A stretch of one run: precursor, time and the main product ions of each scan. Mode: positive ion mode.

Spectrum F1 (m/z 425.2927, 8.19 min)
{"peaks": [[425.2925,1.00],[180.9918,0.13],[152.9964,0.06],[162.9806,0.04],[199.0009,0.03],[133.1019,0.02],[134.9833,0.02],[109.1016,0.01],[161.1359,0.01],[145.1024,0.01],[135.1200,0.01],[131.0845,0.01],[119.0870,0.01]]}

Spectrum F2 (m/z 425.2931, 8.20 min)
{"peaks": [[425.2924,1.00],[180.9908,0.17],[152.9970,0.09],[162.9811,0.08],[199.0012,0.03],[147.1183,0.02],[134.9855,0.02],[95.0851,0.02],[149.1360,0.02],[109.1033,0.02]]}

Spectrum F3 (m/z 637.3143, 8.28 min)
{"peaks": [[581.2507,1.00],[637.3142,0.40],[582.2541,0.34],[393.0909,0.32],[525.1872,0.31],[337.0277,0.24],[526.1903,0.08],[147.1188,0.06],[394.0951,0.06],[583.2565,0.06],[469.1241,0.05],[239.0497,0.03]]}

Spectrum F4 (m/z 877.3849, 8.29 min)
{"peaks": [[877.3850,1.00],[357.0734,0.10],[356.0744,0.08],[355.0746,0.06],[358.0728,0.03],[133.0861,0.01],[874.4326,0.01],[147.0488,0.01],[89.0623,0.01],[374.0887,0.01],[875.4263,0.01],[285.0113,0.01],[875.5054,0.01],[177.1126,0.01]]}

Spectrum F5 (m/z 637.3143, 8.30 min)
{"peaks": [[581.2503,1.00],[393.0914,0.38],[637.3143,0.36],[525.1876,0.33],[582.2538,0.33],[337.0280,0.28],[526.1906,0.09],[147.1185,0.09],[469.1234,0.07],[394.0944,0.06],[583.2575,0.06],[239.0493,0.04],[338.0317,0.04]]}

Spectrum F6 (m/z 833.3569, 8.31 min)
{"peaks": [[833.3572,1.00],[357.0722,0.09],[356.0761,0.06],[355.0757,0.04],[358.0733,0.03],[147.0487,0.02],[285.0132,0.01],[359.0707,0.01],[133.0878,0.01],[177.1147,0.01],[830.4007,0.01],[89.0620,0.01],[287.0126,0.01],[819.5754,0.01]]}

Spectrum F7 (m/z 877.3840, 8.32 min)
{"peaks": [[877.3852,1.00],[357.0734,0.12],[356.0730,0.08],[355.0747,0.07],[133.0874,0.04],[863.5981,0.04],[358.0749,0.03],[875.6070,0.03],[875.5328,0.02],[874.5800,0.02],[147.0486,0.02],[89.0605,0.02],[873.5803,0.02],[864.5995,0.01]]}

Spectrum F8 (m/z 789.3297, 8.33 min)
{"peaks": [[789.3312,1.00],[357.0721,0.08],[356.0752,0.05],[355.0752,0.03],[358.0721,0.02],[147.0489,0.01],[359.0693,0.01],[184.0752,0.01],[286.0150,0.01],[287.0093,0.01],[133.0873,0.01],[89.0618,0.01],[285.0109,0.01],[191.0782,0.01]]}

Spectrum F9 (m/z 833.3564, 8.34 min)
{"peaks": [[833.3578,1.00],[357.0725,0.10],[356.0747,0.09],[355.0749,0.05],[133.0875,0.02],[358.0715,0.02],[147.0501,0.02],[819.5730,0.01],[184.0754,0.01],[285.0130,0.01],[287.0124,0.01],[829.5303,0.01],[177.1135,0.01],[286.0124,0.01]]}

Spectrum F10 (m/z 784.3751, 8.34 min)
{"peaks": [[355.0742,1.00],[356.0743,0.34],[357.0722,0.18],[147.0488,0.14],[285.0122,0.10],[133.0878,0.06],[373.0837,0.05],[145.0698,0.04],[191.0753,0.04],[358.0744,0.04],[784.3746,0.04],[89.0618,0.04],[177.1136,0.04],[195.0533,0.03]]}

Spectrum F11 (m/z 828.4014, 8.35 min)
{"peaks": [[355.0738,1.00],[356.0746,0.39],[357.0714,0.20],[147.0490,0.15],[133.0878,0.09],[285.0140,0.09],[358.0714,0.06],[191.0747,0.06],[89.0615,0.06],[373.0875,0.05],[828.4017,0.05],[177.1133,0.05],[163.0797,0.04],[824.9726,0.03]]}

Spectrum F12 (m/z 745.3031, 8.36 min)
{"peaks": [[745.3035,1.00],[357.0726,0.08],[356.0744,0.03],[358.0702,0.03],[355.0749,0.01],[147.0495,0.01],[287.0101,0.01],[286.0137,0.01],[359.0692,0.01],[375.0817,0.01],[149.0480,0.01]]}

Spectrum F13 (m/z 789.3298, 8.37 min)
{"peaks": [[789.3300,1.00],[357.0711,0.10],[356.0733,0.06],[355.0752,0.04],[184.0762,0.03],[358.0751,0.03],[147.0482,0.02],[775.5482,0.01],[785.5010,0.01],[359.0697,0.01],[133.0865,0.01],[786.5465,0.01],[285.0133,0.01],[787.4496,0.01]]}

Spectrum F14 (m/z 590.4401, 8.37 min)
{"peaks": [[587.4198,1.00],[588.4254,0.38],[209.0577,0.30],[117.0928,0.30],[265.1232,0.25],[175.1351,0.22],[157.1231,0.13],[379.2105,0.13],[87.0461,0.12],[397.2276,0.11],[99.0828,0.11],[586.8669,0.09],[533.2546,0.08],[180.9923,0.07]]}

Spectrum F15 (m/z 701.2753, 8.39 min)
{"peaks": [[701.2755,1.00],[357.0721,0.04],[356.0751,0.01],[358.0731,0.01],[147.0491,0.01],[355.0717,0.01],[359.0724,0.01],[287.0096,0.01]]}

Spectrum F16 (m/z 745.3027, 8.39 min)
{"peaks": [[745.3021,1.00],[357.0709,0.08],[356.0742,0.03],[358.0716,0.03],[355.0732,0.02],[147.0483,0.02],[287.0109,0.01],[184.0750,0.01],[133.0872,0.01],[285.0115,0.01],[731.5190,0.01],[743.4315,0.01],[359.0688,0.01],[743.5103,0.01]]}

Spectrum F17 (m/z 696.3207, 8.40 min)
{"peaks": [[355.0736,1.00],[356.0740,0.38],[357.0727,0.19],[285.0121,0.16],[147.0491,0.16],[145.0689,0.08],[189.0962,0.07],[195.0515,0.06],[373.0855,0.06],[133.0874,0.05],[299.0657,0.05],[286.0123,0.04],[358.0752,0.04],[191.0768,0.04]]}

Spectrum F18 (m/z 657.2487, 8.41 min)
{"peaks": [[657.2486,1.00],[357.0706,0.03],[356.0745,0.01],[358.0715,0.01]]}

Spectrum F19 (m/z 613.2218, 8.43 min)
{"peaks": [[613.2219,1.00],[357.0736,0.03],[611.4200,0.02],[133.0889,0.01],[117.0924,0.01],[315.0999,0.01],[389.2559,0.01],[447.2967,0.01],[358.0724,0.01],[610.3474,0.01],[609.8831,0.01]]}

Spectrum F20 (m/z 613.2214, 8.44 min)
{"peaks": [[613.2211,1.00],[611.4179,0.03],[357.0712,0.03],[389.2502,0.01],[133.0869,0.01],[609.8844,0.01],[117.0920,0.01],[505.3402,0.01],[287.0069,0.01],[610.4177,0.01],[459.2734,0.01],[356.0750,0.01],[358.0705,0.01]]}

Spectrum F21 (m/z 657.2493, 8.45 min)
{"peaks": [[657.2481,1.00],[655.4276,0.03],[133.0877,0.02],[357.0711,0.02],[643.4638,0.02],[653.4020,0.02],[653.9123,0.01],[654.3928,0.01],[358.0662,0.01],[177.1148,0.01],[503.3104,0.01],[653.8753,0.01],[338.1023,0.01],[363.1513,0.01]]}

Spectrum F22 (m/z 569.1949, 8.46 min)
{"peaks": [[569.1956,1.00],[567.3882,0.04],[567.3189,0.03],[300.2915,0.02],[282.2816,0.02],[565.8571,0.02],[357.0764,0.02],[115.0762,0.02],[566.3760,0.01],[512.4306,0.01],[87.0469,0.01],[567.2291,0.01],[275.0919,0.01],[177.1097,0.01]]}

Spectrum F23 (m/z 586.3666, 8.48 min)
{"peaks": [[586.3648,1.00],[583.3926,0.21],[489.3452,0.12],[584.3951,0.12],[367.1172,0.10],[445.3198,0.10],[411.1428,0.09],[533.3730,0.09],[577.3984,0.08],[455.1721,0.07],[125.0019,0.07],[499.1961,0.07],[559.3862,0.07],[543.2305,0.05]]}

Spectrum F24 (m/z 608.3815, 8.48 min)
{"peaks": [[608.3802,1.00],[309.2817,0.38],[605.4111,0.18],[115.0769,0.13],[533.3729,0.11],[367.1183,0.10],[577.3994,0.09],[489.3467,0.09],[499.1969,0.08],[133.0873,0.08],[310.2850,0.08],[445.3220,0.07],[455.1724,0.07],[515.3621,0.07]]}

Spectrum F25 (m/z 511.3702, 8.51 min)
{"peaks": [[511.3663,1.00],[231.0653,0.06],[508.5778,0.04],[133.0886,0.03],[371.2247,0.03],[124.9996,0.03],[169.0293,0.02],[509.5882,0.02],[509.3822,0.02],[89.0606,0.02],[499.1944,0.02],[323.0907,0.02],[509.3194,0.01],[177.1112,0.01]]}

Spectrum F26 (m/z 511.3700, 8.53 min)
{"peaks": [[511.3660,1.00],[231.0640,0.08],[133.0875,0.07],[509.3427,0.05],[509.5937,0.03],[509.3163,0.03],[169.0282,0.03],[89.0609,0.03],[125.0009,0.03],[371.2253,0.03],[508.5853,0.03],[323.0898,0.02],[119.0887,0.02],[85.1037,0.02]]}

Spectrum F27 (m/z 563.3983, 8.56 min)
{"peaks": [[207.1378,1.00],[309.2816,0.54],[207.1018,0.26],[251.1282,0.25],[208.1406,0.16],[267.1597,0.14],[165.0910,0.13],[561.3870,0.11],[249.1480,0.10],[310.2847,0.08],[489.3471,0.08],[266.1532,0.07],[563.3989,0.07],[533.3718,0.06]]}

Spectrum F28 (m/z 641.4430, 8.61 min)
{"peaks": [[641.4435,1.00],[117.0923,0.03],[389.2551,0.02],[175.1358,0.02],[447.2965,0.02],[505.3401,0.02],[331.2130,0.02],[563.3796,0.01],[621.4233,0.01],[233.1794,0.01],[639.4517,0.01],[313.2010,0.01],[157.1230,0.01],[157.1063,0.01]]}

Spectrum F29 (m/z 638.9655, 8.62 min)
{"peaks": [[117.0919,1.00],[447.2986,0.81],[175.1351,0.69],[505.3409,0.58],[637.3976,0.52],[389.2532,0.51],[563.3830,0.51],[331.2144,0.48],[233.1767,0.45],[157.1062,0.43],[621.4249,0.37],[186.1257,0.36],[303.1435,0.34],[635.4335,0.34]]}

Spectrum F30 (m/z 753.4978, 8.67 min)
{"peaks": [[753.4973,1.00],[401.2924,0.08],[323.0883,0.08],[357.2664,0.04],[367.1150,0.04],[751.5147,0.03],[402.2950,0.03],[445.3202,0.03],[279.0635,0.03],[339.2537,0.02],[751.4686,0.02],[463.2435,0.02],[750.5513,0.02],[295.2292,0.02]]}

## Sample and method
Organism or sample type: Homo sapiens
Mass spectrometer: maXis
Preparation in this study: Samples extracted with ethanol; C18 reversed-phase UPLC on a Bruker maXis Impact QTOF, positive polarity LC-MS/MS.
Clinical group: healthy late preterm infant
Method: C18 RP-UPLC maXis Impact positive mode
Material: feces
